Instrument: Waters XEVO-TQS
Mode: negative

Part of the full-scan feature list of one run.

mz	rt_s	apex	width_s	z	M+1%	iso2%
198.845	639	1.5e6	21	-	-	-
421.816	639	1.3e6	21	-	-	-
264.785	641	3.8e6	26	-	-	-
499.015	641	2.0e6	58	-	-	-
269.266	641	2.0e6	40	-	-	-
292.633	641	1.3e6	24	-	-	-
169.075	641	1.1e6	13	-	-	-
478.723	644	6.2e6	26	-	-	-
451.262	644	5.0e6	53	-	-	-
479.235	644	4.6e6	79	-	-	-
451.582	644	3.8e6	108	-	-	-
480.003	644	2.8e6	50	-	-	-
576.148	644	2.8e6	58	-	-	-
284.310	644	2.6e6	87	-	-	-
451.646	644	2.6e6	90	-	-	-
452.350	644	2.5e6	18	-	-	-
498.951	644	1.9e6	53	-	-	-
339.237	644	1.8e6	13	-	-	-
421.880	644	1.6e6	37	-	-	-
226.886	644	1.4e6	29	-	-	-
241.290	644	1.3e6	18	-	-	-
479.171	647	4.0e6	145	-	-	-
631.964	647	2.2e6	61	-	-	-
632.476	647	1.8e6	63	-	-	-
422.200	647	1.8e6	37	-	-	-
293.145	647	1.7e6	29	-	-	-
576.276	647	1.7e6	61	-	-	-
498.375	647	1.5e6	26	-	-	-
451.326	649	4.8e6	37	-	-	-
479.491	649	3.6e6	47	-	-	-
421.368	649	2.6e6	53	-	-	-
498.503	649	2.1e6	100	-	-	-
264.593	649	2.0e6	37	-	-	-
241.994	649	1.6e6	58	-	-	-
269.074	649	1.4e6	40	-	-	-
421.560	649	1.2e6	32	-	-	-
449.597	652	3.9e6	37	-	-	-
255.822	652	2.4e6	79	-	-	-
480.131	652	2.3e6	90	-	-	-
425.080	652	1.8e6	26	-	-	-
